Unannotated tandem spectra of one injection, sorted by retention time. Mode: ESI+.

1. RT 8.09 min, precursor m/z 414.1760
main peaks, > 20 %: 119.085 135.120 149.022 165.098 166.167 214.085 249.164 277.180 373.206 374.210

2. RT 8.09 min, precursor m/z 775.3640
main peaks, > 20 %: 411.199 412.203 | other peaks, ≤ 20 %: 387.157 757.917

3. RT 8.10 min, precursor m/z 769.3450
main peaks, > 20 %: 769.346 | other peaks, ≤ 20 %: 254.217 427.186 433.959 539.274 556.941 615.939 639.290 713.890 728.362

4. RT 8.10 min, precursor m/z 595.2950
main peaks, > 20 %: 109.067 139.115 177.113 203.076 203.086 207.076 282.142 331.146 384.164 578.336

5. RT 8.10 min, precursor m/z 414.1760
main peaks, > 20 %: 119.085 137.975 138.060 149.032 213.091 227.115 241.117 253.119 302.205 343.145

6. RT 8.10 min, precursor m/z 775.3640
main peaks, > 20 %: 411.202 | other peaks, ≤ 20 %: 412.209

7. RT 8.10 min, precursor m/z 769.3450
main peaks, > 20 %: 769.346 | other peaks, ≤ 20 %: 134.102 341.217 367.179 423.240 464.271 472.162 684.053 711.355 754.654

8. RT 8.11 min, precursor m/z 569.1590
main peaks, > 20 %: 274.119 274.159 404.427 507.182 508.194 528.183 529.179 529.195 551.160 551.233

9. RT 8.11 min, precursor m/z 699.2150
main peaks, > 20 %: 247.093 265.107 291.159 295.137 338.167 422.186 479.568 482.270 560.231 588.335

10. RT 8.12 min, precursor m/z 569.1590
main peaks, > 20 %: 233.132 357.263 383.179 447.241 473.252 491.192 507.182 529.172 529.191 551.180

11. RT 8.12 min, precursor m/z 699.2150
main peaks, > 20 %: 195.122 319.159 355.080 463.510 471.192 510.961 566.165 573.763 652.393 655.820

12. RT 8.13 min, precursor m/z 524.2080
main peaks, > 20 %: 389.164 389.181 395.150 443.187 | other peaks, ≤ 20 %: 135.077 135.085 390.184 396.164 444.195 471.186

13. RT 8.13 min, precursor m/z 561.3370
main peaks, > 20 %: 117.095 149.102 289.118 291.158 382.198 393.195 426.241 457.285 515.305 545.351

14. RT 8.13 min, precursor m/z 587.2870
main peaks, > 20 %: 177.066 261.039 283.178 413.152 489.266 496.266 516.301 543.320 546.213 569.403

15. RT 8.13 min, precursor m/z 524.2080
main peaks, > 20 %: 389.175 395.150 443.186 444.194 | other peaks, ≤ 20 %: 135.077 135.085 295.138 390.177 443.215 444.177

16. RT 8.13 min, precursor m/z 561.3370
main peaks, > 20 %: 112.112 147.116 295.152 307.163 330.245 365.819 367.136 461.733 502.273 515.299

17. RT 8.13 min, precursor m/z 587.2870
main peaks, > 20 %: 99.039 150.028 215.100 277.158 404.210 461.214 528.290 558.266 559.276 571.333

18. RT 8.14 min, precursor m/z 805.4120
main peaks, > 20 %: 805.414 | other peaks, ≤ 20 %: 99.041 248.103 257.731 355.194 363.255 529.237 581.227 667.350 725.255

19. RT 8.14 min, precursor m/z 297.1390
main peaks, > 20 %: 107.086 121.104 149.095 149.132 159.117 163.114 177.126 191.110 205.131 | other peaks, ≤ 20 %: 205.119

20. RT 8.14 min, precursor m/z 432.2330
main peaks, > 20 %: 147.089 155.131 189.082 265.143 300.207 315.169 373.240 391.186 415.254 432.231

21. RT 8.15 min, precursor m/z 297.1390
main peaks, > 20 %: 93.072 149.097 159.119 163.109 177.129 191.107 205.122 | other peaks, ≤ 20 %: 119.085 131.086 135.080

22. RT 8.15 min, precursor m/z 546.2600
main peaks, > 20 %: 190.092 266.254 321.730 378.236 423.159 471.209 487.218 497.396 529.230 532.777

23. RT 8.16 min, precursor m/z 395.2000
main peaks, > 20 %: 135.081 139.124 155.137 194.115 268.171 335.212 335.230 352.272 355.160 377.187

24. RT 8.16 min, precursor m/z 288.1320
main peaks, > 20 %: 159.116 174.134 218.163 228.139 | other peaks, ≤ 20 %: 125.059 160.115 173.095 188.143 244.175 270.144

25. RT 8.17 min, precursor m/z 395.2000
main peaks, > 20 %: 171.126 187.087 313.134 335.214 349.179 355.100 358.245 367.184 367.197 395.197

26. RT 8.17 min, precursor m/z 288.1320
main peaks, > 20 %: 136.078 136.123 159.112 159.123 227.197 246.187 | other peaks, ≤ 20 %: 155.038 159.087 163.142 270.159

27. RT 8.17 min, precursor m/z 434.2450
main peaks, > 20 %: 107.084 205.056 207.070 234.006 240.275 293.068 329.023 335.236 387.275 388.249

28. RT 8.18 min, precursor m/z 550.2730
main peaks, > 20 %: 509.394 550.281 | other peaks, ≤ 20 %: 134.045 163.088 223.102 307.280 314.149 363.226 393.129 545.318

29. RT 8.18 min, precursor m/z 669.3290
main peaks, > 20 %: 121.033 188.111 225.122 277.140 299.142 367.212 371.186 504.200 605.272 633.357

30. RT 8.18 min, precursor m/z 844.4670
main peaks, > 20 %: 271.121 353.160 403.196 410.189 501.465 613.994 668.347 765.389 827.473 828.479

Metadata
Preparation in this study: Root exudates analyzed by UPLC coupled to Xevo G2-XS Q-TOF mass spectrometer in fast DDA mode.
Run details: run type: pooled QC
Data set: CoverCrop RootExudates LCMS/MS DDA
Tags: cover crops
